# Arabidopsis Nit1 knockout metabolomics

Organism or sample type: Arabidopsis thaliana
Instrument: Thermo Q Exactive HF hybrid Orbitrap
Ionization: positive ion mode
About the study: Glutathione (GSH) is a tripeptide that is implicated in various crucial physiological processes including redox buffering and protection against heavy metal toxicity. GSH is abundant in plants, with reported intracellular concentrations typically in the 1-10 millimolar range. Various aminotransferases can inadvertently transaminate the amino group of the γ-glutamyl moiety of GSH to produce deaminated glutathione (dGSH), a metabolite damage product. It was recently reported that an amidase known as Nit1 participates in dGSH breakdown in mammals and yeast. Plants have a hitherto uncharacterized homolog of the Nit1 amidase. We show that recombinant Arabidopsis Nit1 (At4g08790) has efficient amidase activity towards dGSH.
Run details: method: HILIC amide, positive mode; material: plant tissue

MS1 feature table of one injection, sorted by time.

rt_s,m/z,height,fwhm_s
458,229.0856,8.6e6,5
458,153.1585,7.6e6,1
458,286.1401,2.4e6,7
458,240.0505,2.3e6,7
458,182.0305,1.9e6,5
458,118.0322,1.2e6,7
458,101.0421,1.3e6,3
459,130.0864,6.2e6,4
459,347.1316,5.5e6,4
459,275.0674,3.3e6,2
459,170.0483,2.2e6,5
459,331.1001,2.0e6,5
459,205.0685,1.9e6,5
459,217.0507,1.9e6,4
459,257.0633,1.5e6,4
459,130.0323,1.5e6,5
459,491.1638,1.3e6,3
459,316.0829,1.0e6,3
459,132.0479,8.5e6,7
459,250.0148,7.7e6,3
459,160.0969,7.1e6,6
459,414.1044,6.4e6,3
459,213.0371,5.1e6,3
459,315.1223,4.6e6,3
459,243.0478,4.2e6,3
459,316.1605,3.8e6,5
459,244.0794,3.7e6,3
459,129.0369,3.5e6,6
459,375.1530,3.2e6,3
459,212.0541,3.0e6,3
459,344.0837,3.0e6,5
459,211.0691,2.7e6,3
459,445.0925,2.5e6,3
459,349.1109,2.5e6,4
459,347.0953,2.3e6,5
459,210.0374,2.2e6,3
459,80.2771,1.9e6,3
459,240.0845,1.9e6,3
459,87.0264,1.8e6,11
459,218.0458,1.6e6,2
459,330.1162,1.5e6,3
459,346.0962,1.4e6,2
459,225.0758,1.4e6,2
459,261.1270,1.2e6,3
459,368.0777,1.2e6,2
459,69.0337,1.2e6,5
459,80.2786,1.1e6,3
459,299.1340,1.1e6,5
459,324.0944,1.0e6,3
459,245.0456,1.0e6,4
459,409.1698,9.8e5,3
459,390.1375,9.5e5,3
459,316.1371,9.4e5,3
460,198.0974,8.0e6,5
460,229.0322,1.7e6,2
460,218.1025,1.6e6,5
460,128.0707,1.2e6,13
460,101.0598,1.1e6,5
460,85.0285,1.1e6,6
460,383.1163,5.8e6,3
460,444.1150,3.0e6,3
460,257.1168,1.6e6,3
460,259.1405,1.4e6,3
461,175.1405,6.5e6,2
461,263.0740,6.0e6,3
461,74.0965,5.8e6,7
461,219.0265,3.6e6,2
461,163.0901,3.2e6,10
461,98.0602,3.1e6,7
461,154.1557,2.3e6,3
461,66.1157,1.8e6,2
461,68.1298,1.2e6,2
461,147.0629,1.1e6,5
461,153.6809,9.8e5,2
461,152.6386,9.7e5,2
461,337.0898,6.4e6,5
461,278.0639,2.1e6,2
461,209.0188,9.5e5,3
461,100.0758,6.5e6,3
461,187.0368,3.8e6,3
461,225.0848,2.7e6,4
461,112.9999,1.8e6,3
461,131.1293,1.3e6,10
461,512.2067,1.2e6,4
462,124.0395,6.0e6,2
462,148.0593,5.7e6,6
462,491.1641,4.0e6,2
462,531.1901,1.5e6,2
462,434.1121,1.2e6,2
462,161.0381,1.1e6,2
462,146.0703,9.5e5,9
462,385.1169,8.2e6,2
462,423.0726,4.8e6,2
462,272.1343,4.2e6,2
462,300.1657,3.8e6,2
462,302.1350,3.4e6,3
462,255.1078,2.8e6,2
462,261.1160,2.4e6,2
462,191.1215,2.2e6,7
462,430.1746,2.0e6,2
462,143.0817,1.6e6,3
462,507.1381,1.1e6,2
462,263.0565,1.1e6,6
462,146.0570,1.0e6,8
462,228.1081,7.0e6,2
462,249.0374,7.0e6,3
462,175.1079,2.9e6,2
462,217.0895,2.1e6,2
462,352.2234,2.0e6,3
462,101.0421,1.9e6,5
462,305.1423,1.5e6,2
462,102.1279,1.2e6,48
462,210.0974,1.2e6,3
462,255.1454,1.1e6,2
462,285.0399,1.0e6,2
463,384.1154,6.4e6,3
463,228.1709,1.9e6,3
463,141.0005,1.8e6,49
463,268.1215,1.2e6,3
463,132.0479,4.9e6,5
463,213.1237,2.9e6,6
463,219.1341,1.8e6,4
464,325.1398,7.2e6,3
464,146.0810,4.2e6,3
464,98.0602,3.7e6,2
464,206.1026,3.1e6,4
464,154.0976,2.4e6,3
464,286.0326,1.7e6,2
464,270.0587,1.2e6,2
464,341.0848,1.2e6,3
464,240.2074,1.1e6,4
465,141.0660,1.7e6,3
465,100.0758,7.0e6,3
465,98.0602,6.7e6,2
465,333.1159,4.9e6,5
465,74.0965,4.1e6,2
465,227.0641,3.4e6,2
465,194.1026,3.0e6,7
465,328.1606,2.8e6,5
465,205.0822,2.7e6,2
465,243.0380,2.5e6,2
465,349.0901,2.5e6,5
465,444.2231,2.0e6,2
465,252.1080,1.7e6,5
465,505.2273,1.7e6,2
465,101.0421,1.5e6,7
465,190.1076,1.4e6,8
465,292.2023,1.4e6,3
465,203.0529,1.4e6,2
465,338.1559,1.3e6,2
465,188.0919,1.2e6,3
465,262.0382,1.1e6,2
465,388.1817,1.0e6,4
465,335.1636,9.6e5,2
466,205.1185,6.5e6,3
466,363.1667,3.2e6,2
466,352.1476,7.4e6,3
466,164.0919,1.5e6,4
467,240.1709,6.0e6,3
467,310.0781,2.5e6,3
467,234.0433,1.4e6,3
467,554.1278,1.2e6,2
467,224.0767,3.9e6,4
467,162.1126,2.8e6,2
467,365.0855,1.3e6,6
467,272.1246,1.1e6,3
467,400.1470,1.0e6,3
468,231.1706,3.4e6,3
468,114.0551,1.7e6,4
468,176.0555,3.0e6,2
468,198.0375,2.1e6,2
468,214.0117,1.9e6,2
468,81.0448,1.1e6,4
468,150.0762,3.7e6,4
468,287.0377,9.4e5,2
469,445.1569,6.9e6,2
469,220.1182,6.5e6,2
469,187.1079,3.2e6,2
469,335.1317,2.2e6,2
469,294.1010,2.1e6,2
469,335.0952,1.4e6,5
469,351.1055,1.3e6,2
469,351.0692,1.1e6,5
469,88.0758,7.1e6,11
469,321.1159,5.7e6,6
469,337.0898,3.8e6,6
469,190.1439,1.7e6,10
469,449.1061,1.7e6,3
469,129.0659,1.3e6,2
469,207.0801,1.0e6,3
469,247.1291,1.0e6,3
470,295.1404,5.2e6,3
470,428.1767,4.2e6,3
470,67.5228,1.9e6,2
470,323.1638,1.8e6,3
470,433.1311,1.6e6,5
470,403.1979,1.5e6,2
470,243.1818,1.4e6,3
470,261.1448,1.3e6,3
470,235.1113,1.2e6,3
470,149.0922,1.1e6,3
470,137.0809,1.1e6,6
470,67.5240,1.0e6,3
470,324.1412,9.9e5,2
470,352.2235,2.6e6,4
471,64.0189,1.1e6,1
471,516.2305,5.3e6,3
471,261.1084,5.3e6,4
471,125.0428,2.2e6,4
471,554.1864,2.1e6,4
471,538.2125,1.8e6,4
471,561.2885,1.4e6,3
471,64.0193,1.3e6,2
472,86.0601,1.6e6,3
472,175.1079,1.4e6,4
472,222.1161,6.7e6,3
472,232.1198,1.2e6,47
472,247.0927,1.2e6,3
473,100.0758,7.6e6,4
473,245.1499,1.1e6,4
473,120.0657,1.1e6,3
473,169.0973,3.5e6,6
473,127.0503,2.7e6,4
473,355.1139,2.3e6,3
473,302.1714,1.5e6,3
473,277.0621,1.4e6,2
473,300.1082,1.4e6,3
473,138.0551,1.1e6,3
474,464.2873,5.9e6,2
474,236.1131,4.3e6,5
474,150.0762,4.3e6,4
474,482.2649,2.9e6,2
474,219.1342,2.8e6,4
474,148.0969,2.7e6,6
474,276.1743,2.4e6,3
474,61.0400,1.4e6,4
474,206.1654,9.9e5,3
474,247.1291,2.8e6,3
474,362.0864,2.4e6,3
474,260.1608,1.8e6,3
474,425.1770,1.5e6,3
474,259.0217,1.2e6,4
474,254.2228,1.1e6,3
474,348.1405,1.1e6,4
474,243.0479,1.1e6,4
474,463.1329,1.1e6,3
474,447.1582,1.0e6,4
474,220.1182,5.7e6,3
474,305.0846,1.1e6,3
475,204.0869,5.8e6,3
475,261.1448,2.5e6,3
475,248.1131,7.9e6,3
475,180.0690,2.8e6,3
475,230.1026,2.8e6,2
475,529.2221,2.6e6,3
475,166.0534,2.0e6,3
475,193.0709,1.6e6,8
475,149.0269,1.1e6,3
475,293.1709,1.1e6,6
475,406.1146,9.7e5,2
476,130.0499,1.9e6,4
476,115.0867,1.4e6,4
476,230.1866,1.0e6,8
476,234.1087,1.1e6,3
477,269.1841,3.7e6,2
477,471.1171,2.1e6,3
477,375.1150,2.0e6,3
477,72.0445,1.1e6,3
477,110.0272,9.5e5,3
477,136.0928,3.0e6,3
477,605.2056,1.7e6,3
478,258.1451,4.2e6,3
478,515.2604,2.6e6,3
478,323.1242,1.5e6,3
478,212.1031,1.3e6,3
478,190.1268,1.1e6,4
478,254.0694,9.5e5,3
478,249.0373,3.3e6,10
478,206.0848,3.3e6,3
478,233.1133,2.7e6,3
478,235.1113,2.1e6,5
478,286.1764,1.6e6,5
478,353.1347,1.5e6,2
478,553.1438,1.4e6,2
478,147.0223,1.3e6,5
478,388.1817,1.1e6,4
478,224.0953,1.0e6,3
478,537.1699,9.5e5,2
479,86.0601,2.9e6,3
479,91.0520,1.4e6,3
479,246.1451,1.4e6,2
479,365.1823,1.3e6,3
479,261.1448,9.8e5,3
479,436.1453,4.8e6,2
479,300.1293,4.0e6,3
479,332.1454,3.6e6,3
479,304.1771,3.0e6,3
479,195.1058,1.6e6,6
479,366.1697,1.6e6,3
479,345.2137,1.4e6,2
479,218.1268,1.2e6,3
480,265.0678,6.7e6,3
480,136.0992,3.6e6,2
480,397.1538,3.0e6,3
480,260.1608,2.9e6,3
480,337.1397,2.6e6,2
480,357.2136,1.9e6,3
480,259.1404,1.7e6,3
480,241.0743,1.3e6,11
480,125.0235,1.1e6,3
480,252.1274,1.1e6,3
480,198.0875,4.9e6,3
480,419.1122,1.4e6,3
481,120.0656,2.0e6,2
481,258.0975,1.2e6,4
481,256.0818,7.0e6,3
481,541.1824,2.6e6,3
481,203.1028,2.5e6,4
481,262.1288,2.5e6,6
481,173.0559,1.6e6,7
481,407.0776,1.4e6,2
481,391.1037,1.3e6,3
481,294.1187,1.1e6,3
482,275.1240,6.9e6,4
482,147.0765,5.0e6,8
482,269.1611,1.4e6,3
482,74.0601,1.1e6,18
483,205.1186,8.0e6,3
483,374.1661,6.6e6,3
483,130.0500,2.8e6,5
483,319.1139,1.9e6,2
483,184.1811,1.9e6,3
483,365.0879,1.7e6,2
483,357.0695,1.7e6,2
483,114.0551,1.5e6,9
483,381.0620,1.5e6,3
483,372.0839,1.5e6,2
483,102.0915,1.4e6,3
483,341.0961,1.3e6,2
483,122.0813,1.3e6,3
483,388.0580,1.3e6,2
483,444.2234,1.1e6,3
483,370.1547,1.1e6,3
483,350.1021,9.9e5,2
483,319.1004,9.4e5,5
483,302.1449,7.5e6,4
483,305.1459,4.3e6,3
483,349.1148,2.7e6,3
483,123.0653,2.4e6,4
483,285.1185,2.3e6,4
483,215.1140,1.8e6,3
483,294.1550,1.4e6,4
483,342.1399,9.9e5,3
484,356.0772,6.5e6,3
484,212.0227,2.4e6,3
485,146.0813,8.5e6,2
485,130.0500,6.4e6,3
485,258.1186,2.3e6,3
485,263.0741,2.1e6,3
485,279.1191,1.5e6,4
485,174.0764,1.4e6,3
485,330.1399,1.3e6,4
485,330.1762,1.0e6,4
485,223.0816,9.5e5,3
485,233.0923,4.9e6,4
485,395.1931,3.2e6,2
485,248.1131,3.0e6,2
485,192.0691,2.0e6,3
485,303.1378,1.6e6,4
485,192.0868,1.6e6,4
485,263.1242,1.3e6,6
485,128.0707,1.0e6,4
486,280.0853,4.6e6,2
486,228.1710,2.6e6,3
486,408.1433,1.6e6,2
486,240.2073,1.3e6,3
486,199.1887,1.1e6,54
486,113.0000,2.6e6,5
486,112.0870,2.3e6,2
486,209.0844,1.3e6,3
487,100.0758,7.6e6,7
487,130.0693,5.1e6,3
487,112.0758,3.7e6,1
487,70.0652,2.9e6,1
487,83.0605,2.5e6,3
487,134.0974,1.6e6,3
487,303.1666,7.9e6,2
487,287.0699,7.1e6,3
487,429.1331,4.6e6,3
487,230.1978,3.0e6,3
487,404.1767,2.3e6,3
487,200.1760,1.6e6,3
487,545.2381,1.4e6,2
487,454.1858,1.3e6,3
487,375.1766,1.0e6,2
487,70.0652,7.5e6,3
487,189.1235,5.5e6,3
487,197.0898,4.5e6,4
487,213.0638,4.0e6,5
487,157.0972,1.1e6,5
